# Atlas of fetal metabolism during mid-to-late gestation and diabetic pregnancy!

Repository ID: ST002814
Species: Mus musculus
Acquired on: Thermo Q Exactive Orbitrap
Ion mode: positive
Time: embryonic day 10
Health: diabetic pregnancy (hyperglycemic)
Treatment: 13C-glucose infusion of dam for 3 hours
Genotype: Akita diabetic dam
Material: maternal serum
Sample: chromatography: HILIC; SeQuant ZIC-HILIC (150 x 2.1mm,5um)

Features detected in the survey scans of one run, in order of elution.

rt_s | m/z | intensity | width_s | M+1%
1391 | 198.091 | 1.3e4 | 14 | -
1391 | 195.112 | 9.0e3 | 31 | -
1391 | 171.088 | 6.8e3 | 32 | -
1395 | 122.060 | 9.3e4 | 24 | -
1395 | 315.078 | 7.8e4 | 24 | 10
1395 | 218.211 | 6.7e4 | 24 | -
1395 | 212.062 | 2.5e4 | 35 | -
1395 | 144.080 | 2.2e4 | 27 | -
1395 | 293.097 | 1.8e4 | 28 | -
1395 | 331.043 | 1.3e4 | 21 | -
1395 | 219.148 | 1.1e4 | 60 | -
1395 | 192.101 | 6.9e3 | 14 | -
1395 | 234.090 | 5.8e3 | 57 | -
1395 | 130.065 | 5.7e3 | 17 | -
1395 | 156.080 | 5.7e3 | 14 | -
1395 | 240.047 | 5.2e3 | 24 | -
1398 | 138.066 | 2.0e4 | 49 | -
1398 | 184.169 | 1.6e4 | 38 | -
1398 | 198.055 | 9.5e3 | 17 | -
1398 | 614.569 | 8.1e3 | 46 | -
1398 | 412.888 | 5.4e3 | 24 | -
1402 | 147.055 | 6.8e3 | 28 | -
1402 | 642.600 | 5.7e3 | 46 | -
1405 | 200.967 | 5.0e3 | 101 | -
1405 | 180.981 | 4.6e3 | 76 | -
1412 | 232.190 | 3.6e3 | 98 | -
1416 | 298.345 | 5.6e3 | 36 | -
1416 | 141.065 | 3.8e3 | 32 | -
1420 | 270.314 | 7.1e3 | 36 | -
1423 | 214.252 | 1.7e4 | 61 | -
1423 | 178.986 | 1.1e4 | 158 | -
1423 | 347.015 | 1.1e4 | 86 | -
1423 | 212.116 | 9.6e3 | 26 | -
1423 | 145.985 | 6.7e3 | 137 | -
1423 | 194.997 | 6.4e3 | 175 | -
1423 | 390.962 | 5.5e3 | 147 | -
1423 | 213.195 | 4.8e3 | 36 | -
1423 | 143.070 | 3.9e3 | 33 | -
1423 | 371.314 | 3.9e3 | 94 | -
1423 | 361.211 | 3.6e3 | 22 | -
1427 | 242.283 | 2.3e4 | 50 | 19
1427 | 346.019 | 1.5e4 | 111 | -
1427 | 513.943 | 3.8e3 | 69 | -
1434 | 873.770 | 5.7e3 | 72 | -
1434 | 898.781 | 4.0e3 | 43 | -
1434 | 518.898 | 3.8e3 | 36 | -
1438 | 196.117 | 4.4e3 | 80 | -
1441 | 193.001 | 1.6e4 | 186 | -
1441 | 876.795 | 1.1e4 | 126 | -
1441 | 901.801 | 3.5e3 | 36 | -
1445 | 872.767 | 8.7e3 | 90 | -
1445 | 159.101 | 3.1e3 | 18 | -
1449 | 874.782 | 1.5e4 | 116 | 70
1449 | 244.262 | 5.5e3 | 33 | -
1449 | 122.096 | 3.5e3 | 47 | -
1452 | 877.800 | 6.5e3 | 130 | -
1452 | 900.797 | 5.6e3 | 90 | -
1452 | 140.070 | 3.7e3 | 87 | -
1452 | 215.211 | 3.4e3 | 21 | -
1452 | 252.048 | 3.3e3 | 25 | -
1456 | 902.812 | 4.2e3 | 69 | -
1456 | 188.164 | 3.3e3 | 43 | -
1459 | 131.106 | 4.1e3 | 172 | -
1463 | 346.008 | 1.0e4 | 137 | -
1463 | 164.107 | 3.6e3 | 54 | -
1467 | 212.071 | 7.0e3 | 79 | -
1467 | 171.088 | 4.5e3 | 51 | -
1467 | 495.932 | 3.8e3 | 116 | -
1467 | 245.210 | 3.8e3 | 65 | -
1467 | 195.137 | 3.7e3 | 54 | -
1467 | 388.340 | 3.4e3 | 36 | -
1470 | 220.177 | 5.2e3 | 255 | -
1470 | 462.144 | 4.0e3 | 133 | -
1474 | 212.111 | 4.7e3 | 43 | -
1477 | 188.091 | 4.4e3 | 33 | -
1477 | 500.888 | 4.0e3 | 94 | -
1477 | 310.200 | 3.1e3 | 29 | -
1481 | 366.209 | 3.4e3 | 25 | -
1485 | 370.184 | 4.2e3 | 193 | -
1488 | 536.163 | 3.9e3 | 112 | -
1488 | 319.165 | 3.7e3 | 75 | -
1488 | 161.096 | 3.5e3 | 40 | -
1492 | 111.080 | 3.3e3 | 21 | -
1496 | 194.153 | 5.6e3 | 58 | -
1496 | 258.278 | 5.5e3 | 79 | -
1496 | 408.366 | 4.0e3 | 97 | -
1496 | 134.081 | 3.8e3 | 61 | -
1496 | 240.135 | 3.3e3 | 22 | -
1499 | 141.065 | 3.5e3 | 61 | -
1499 | 154.122 | 3.5e3 | 43 | -
1499 | 333.188 | 3.5e3 | 40 | -
1503 | 170.154 | 4.4e3 | 40 | -
1503 | 199.132 | 3.8e3 | 104 | -
1503 | 309.179 | 3.6e3 | 54 | -
1507 | 179.106 | 5.0e3 | 157 | -
1507 | 152.070 | 3.9e3 | 22 | -
1507 | 144.080 | 3.9e3 | 47 | -
1507 | 230.117 | 3.7e3 | 103 | -
1514 | 147.101 | 4.4e3 | 119 | -
1514 | 380.334 | 3.7e3 | 36 | -
1517 | 230.247 | 6.7e4 | 36 | 15
1517 | 91.055 | 5.2e3 | 128 | -
1517 | 167.081 | 4.5e3 | 173 | -
1517 | 223.168 | 4.5e3 | 161 | -
1517 | 331.172 | 4.3e3 | 90 | -
1517 | 209.059 | 4.0e3 | 36 | -
1517 | 89.071 | 3.9e3 | 97 | -
1521 | 304.298 | 1.3e4 | 50 | -
1521 | 212.059 | 1.2e4 | 118 | -
1521 | 344.033 | 4.3e3 | 36 | -
1521 | 268.153 | 4.3e3 | 132 | -
1521 | 225.184 | 4.1e3 | 99 | -
1521 | 179.117 | 3.9e3 | 61 | -
1521 | 324.143 | 3.8e3 | 76 | -
1524 | 371.314 | 3.9e3 | 18 | -
1524 | 285.179 | 3.8e3 | 144 | -
1524 | 468.387 | 3.5e3 | 68 | -
1528 | 409.243 | 6.2e3 | 235 | -
1528 | 224.091 | 4.1e3 | 21 | -
1528 | 366.209 | 3.9e3 | 81 | -
1528 | 214.252 | 3.6e3 | 43 | -
1531 | 212.128 | 2.8e4 | 35 | -
1531 | 245.210 | 3.9e3 | 25 | -
1535 | 242.138 | 3.6e3 | 35 | -
1538 | 205.143 | 4.3e3 | 111 | -
1538 | 195.137 | 4.0e3 | 42 | -
1538 | 127.075 | 3.8e3 | 67 | -
1538 | 155.142 | 3.6e3 | 93 | -
1538 | 152.070 | 3.6e3 | 42 | -
1542 | 228.268 | 8.0e3 | 64 | -
1542 | 239.236 | 5.2e3 | 144 | -
1542 | 251.127 | 4.5e3 | 154 | -
1542 | 240.135 | 4.0e3 | 42 | -
1542 | 174.076 | 3.7e3 | 63 | -
1546 | 202.216 | 2.6e4 | 39 | -
1546 | 171.171 | 1.1e4 | 186 | -
1546 | 171.120 | 6.9e3 | 186 | -
1546 | 405.220 | 4.4e3 | 157 | -
1546 | 211.096 | 3.8e3 | 64 | -
1549 | 309.325 | 6.3e3 | 85 | -
1549 | 194.128 | 4.4e3 | 21 | -
1549 | 155.081 | 4.2e3 | 180 | -
1549 | 257.221 | 4.1e3 | 100 | -
1549 | 241.144 | 3.8e3 | 42 | -
1556 | 198.096 | 4.9e3 | 39 | -
1556 | 243.194 | 4.1e3 | 143 | -
1560 | 212.052 | 8.3e3 | 60 | -
1560 | 138.091 | 4.4e3 | 132 | -
1563 | 265.165 | 4.3e3 | 103 | -
1563 | 231.158 | 4.2e3 | 56 | -
1563 | 224.091 | 3.9e3 | 25 | -
1567 | 239.040 | 3.8e3 | 21 | -
1574 | 212.063 | 2.1e4 | 35 | -
1574 | 212.075 | 5.9e3 | 21 | -
1574 | 319.165 | 3.9e3 | 25 | -
1577 | 212.013 | 3.0e4 | 28 | -
1577 | 200.236 | 7.7e3 | 88 | -
1577 | 214.252 | 5.7e3 | 60 | -
1577 | 194.154 | 5.4e3 | 42 | -
1577 | 143.070 | 4.8e3 | 156 | -
1577 | 241.179 | 4.2e3 | 74 | -
1577 | 138.055 | 4.1e3 | 136 | -
1577 | 324.143 | 3.7e3 | 17 | -
1584 | 214.216 | 5.7e3 | 42 | -
1584 | 174.185 | 5.4e3 | 49 | -
1584 | 224.128 | 4.1e3 | 56 | -
1588 | 213.195 | 6.3e3 | 74 | -
1591 | 158.190 | 3.4e4 | 66 | -
1591 | 424.361 | 5.4e3 | 178 | -
1595 | 188.164 | 3.8e3 | 42 | -
1598 | 212.126 | 3.5e4 | 28 | -
1598 | 242.174 | 3.9e3 | 63 | -
1602 | 171.120 | 7.7e3 | 77 | -
1605 | 186.221 | 3.7e4 | 112 | 14
1605 | 212.175 | 3.6e4 | 31 | -
1605 | 212.109 | 9.2e3 | 81 | -
1605 | 341.217 | 5.7e3 | 120 | -
1609 | 179.106 | 4.5e3 | 62 | -
1609 | 147.101 | 4.5e3 | 126 | -
1609 | 195.137 | 3.8e3 | 49 | -
1612 | 209.059 | 4.5e3 | 42 | -
1612 | 380.335 | 4.0e3 | 42 | -
1612 | 410.182 | 3.9e3 | 56 | -
1616 | 212.011 | 3.4e4 | 69 | -
1616 | 110.060 | 4.1e3 | 14 | -
1619 | 240.135 | 3.7e3 | 38 | -
1623 | 215.138 | 4.4e3 | 45 | -
1623 | 111.080 | 3.6e3 | 45 | -
1626 | 137.096 | 3.7e3 | 35 | -
1626 | 199.132 | 3.6e3 | 63 | -
1629 | 212.114 | 5.5e3 | 49 | -
1629 | 131.106 | 4.4e3 | 63 | -
1629 | 245.210 | 4.2e3 | 80 | -
1629 | 138.091 | 4.0e3 | 31 | -
1633 | 212.125 | 3.0e4 | 14 | -
1633 | 199.096 | 4.0e3 | 56 | -
1640 | 148.096 | 4.7e3 | 31 | -
1640 | 152.070 | 4.4e3 | 87 | -
1650 | 388.340 | 4.1e3 | 31 | -
1654 | 216.231 | 4.5e3 | 21 | -
